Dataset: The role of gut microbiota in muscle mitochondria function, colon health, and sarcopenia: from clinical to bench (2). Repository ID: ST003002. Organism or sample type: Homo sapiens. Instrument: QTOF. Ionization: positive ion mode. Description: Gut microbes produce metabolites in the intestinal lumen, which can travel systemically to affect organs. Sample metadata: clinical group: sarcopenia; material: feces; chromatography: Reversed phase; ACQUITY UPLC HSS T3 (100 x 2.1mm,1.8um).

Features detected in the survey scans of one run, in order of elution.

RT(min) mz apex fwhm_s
5.55 700.043 7.8e2 3
5.55 701.628 7.2e2 3
5.55 692.820 6.3e2 2
5.55 700.242 5.8e2 2
5.55 693.421 5.2e2 3
5.55 864.515 5.2e2 2
5.55 699.640 5.2e2 2
5.55 691.437 5.1e2 2
5.55 875.524 5.0e2 2
5.55 875.774 4.6e2 3
5.55 702.817 4.6e2 2
5.55 876.765 4.2e2 2
5.56 700.834 1.4e3 3
5.56 881.549 1.4e3 3
5.56 881.298 1.4e3 3
5.56 709.838 1.3e3 3
5.56 701.033 1.2e3 3
5.56 710.631 1.0e3 3
5.56 699.840 9.9e2 2
5.56 701.823 8.8e2 3
5.56 870.041 8.6e2 2
5.56 702.025 8.6e2 3
5.56 710.829 8.6e2 3
5.56 881.047 7.7e2 3
5.56 710.430 7.3e2 3
5.56 700.633 7.1e2 3
5.56 701.234 6.6e2 3
5.56 711.032 6.5e2 2
5.56 877.015 6.1e2 3
5.56 702.225 6.0e2 3
5.56 701.434 5.2e2 2
5.56 886.529 4.8e2 2
5.56 888.021 4.8e2 2
5.56 711.230 3.9e2 2
5.56 882.288 1.2e3 3
5.56 709.637 1.2e3 3
5.56 883.777 1.1e3 3
5.56 710.040 9.4e2 3
5.56 709.438 9.2e2 3
5.56 708.646 8.1e2 3
5.56 708.846 7.6e2 3
5.56 883.529 7.2e2 3
5.56 719.835 7.1e2 2
5.56 887.770 5.8e2 2
5.56 717.853 5.5e2 3
5.56 709.049 5.4e2 2
5.56 713.824 5.3e2 2
5.56 710.240 4.9e2 2
5.56 720.427 4.4e2 2
5.56 886.780 4.0e2 2
5.56 709.248 4.0e2 2
5.57 893.545 1.6e3 4
5.57 718.444 1.4e3 3
5.57 718.644 1.3e3 3
5.57 903.563 1.2e3 3
5.57 893.296 1.1e3 3
5.57 892.305 1.0e3 3
5.57 894.785 9.5e2 3
5.57 719.435 9.3e2 3
5.57 905.790 9.1e2 3
5.57 717.652 8.7e2 3
5.57 718.844 8.6e2 3
5.57 719.635 8.5e2 3
5.57 717.451 8.3e2 3
5.57 718.245 7.9e2 3
5.57 892.054 7.1e2 3
5.57 719.236 6.6e2 2
5.57 719.046 6.3e2 2
5.57 720.230 5.1e2 2
5.57 898.776 4.2e2 3
5.57 721.636 3.7e2 2
5.57 896.273 3.3e2 2
5.58 904.801 1.6e3 3
5.58 727.249 1.4e3 3
5.58 419.194 1.2e3 5
5.58 903.310 1.1e3 3
5.58 914.317 1.0e3 3
5.58 915.308 9.9e2 3
5.58 727.650 9.7e2 3
5.58 728.440 9.6e2 3
5.58 728.241 9.5e2 3
5.58 726.256 9.1e2 3
5.58 904.302 8.2e2 3
5.58 726.457 8.2e2 3
5.58 727.049 7.1e2 3
5.58 726.657 6.8e2 2
5.58 736.848 6.7e2 2
5.58 903.061 6.2e2 3
5.58 899.027 6.0e2 2
5.58 910.033 5.7e2 2
5.58 728.640 5.7e2 2
5.58 908.541 5.2e2 2
5.58 921.038 5.2e2 2
5.58 727.851 4.9e2 2
5.58 731.633 4.8e2 2
5.58 722.831 4.0e2 3
5.58 897.536 3.9e2 3
5.58 920.790 3.8e2 3
5.58 738.238 3.8e2 2
5.58 435.165 2.7e2 2
5.59 915.558 1.6e3 3
5.59 736.253 1.4e3 3
5.59 727.448 1.2e3 3
5.59 737.245 1.0e3 3
5.59 736.456 9.4e2 3
5.59 916.797 9.1e2 3
5.59 737.045 9.0e2 3
5.59 735.061 8.9e2 2
5.59 735.262 8.8e2 3
5.59 735.854 8.0e2 3
5.59 737.446 7.5e2 3
5.59 728.043 6.6e2 2
5.59 735.464 6.4e2 2
5.59 398.214 5.3e2 4
5.59 734.860 4.9e2 2
5.59 497.213 4.7e2 3
5.59 746.841 4.5e2 2
5.59 271.120 4.4e2 4
5.59 740.240 4.2e2 2
5.59 932.047 4.2e2 2
5.59 743.666 3.8e2 2
5.59 929.046 3.7e2 2
5.59 918.287 2.9e2 2
5.60 926.565 1.4e3 3
5.60 744.858 1.3e3 3
5.60 736.053 1.2e3 3
5.60 745.059 1.1e3 3
5.60 745.260 1.1e3 3
5.60 745.850 1.0e3 3
5.60 746.051 1.0e3 3
5.60 925.325 9.9e2 3
5.60 926.313 8.8e2 3
5.60 927.804 8.1e2 3
5.60 746.251 8.1e2 2
5.60 744.068 7.9e2 2
5.60 744.660 7.3e2 3
5.60 743.868 6.9e2 3
5.60 914.066 6.7e2 2
5.60 745.653 6.7e2 3
5.60 925.073 6.5e2 2
5.60 744.268 5.6e2 2
5.60 745.459 5.0e2 2
5.60 736.654 4.9e2 3
5.60 931.795 4.5e2 2
5.60 919.548 4.2e2 2
5.60 211.133 3.9e2 2
5.60 757.852 3.7e2 2
5.60 251.125 2.9e2 2
5.61 753.864 1.3e3 3
5.61 753.664 1.2e3 3
5.61 937.569 1.1e3 3
5.61 754.655 1.0e3 3
5.61 936.581 9.7e2 3
5.61 754.066 9.5e2 3
5.61 752.672 9.3e2 3
5.61 752.874 9.2e2 2
5.61 762.870 9.1e2 2
5.61 936.330 8.6e2 3
5.61 754.856 7.9e2 3
5.61 937.322 7.6e2 3
5.61 223.086 7.5e2 3
5.61 761.678 7.4e2 3
5.61 753.465 7.3e2 3
5.61 763.661 7.1e2 3
5.61 753.074 6.8e2 2
5.61 754.458 6.8e2 2
5.61 755.057 6.0e2 3
5.61 747.041 5.9e2 2
5.61 754.266 4.6e2 3
5.61 755.647 4.1e2 2
5.61 764.651 4.1e2 2
5.61 749.245 3.9e2 3
5.61 753.274 3.9e2 2
5.61 941.564 3.5e2 2
5.61 631.886 3.1e2 2
5.61 762.470 1.4e3 3
5.61 948.577 1.4e3 3
5.61 762.669 1.3e3 3
5.61 947.588 9.2e2 3
5.61 763.461 8.7e2 3
5.61 761.477 7.8e2 3
5.61 938.811 7.8e2 3
5.61 947.337 7.7e2 3
5.61 761.879 7.3e2 2
5.61 948.327 7.0e2 3
5.61 763.860 7.0e2 3
5.61 771.076 6.9e2 3
5.61 949.815 6.6e2 3
5.61 770.284 6.4e2 2
5.61 763.264 6.3e2 3
5.61 763.071 5.5e2 2
5.61 752.473 4.6e2 2
5.61 947.084 4.6e2 2
5.61 766.856 4.4e2 2
5.61 758.051 4.3e2 2
5.61 770.081 4.3e2 3
5.61 936.079 4.3e2 2
5.61 755.846 4.2e2 2
5.61 775.661 3.9e2 2
5.61 764.062 3.8e2 2
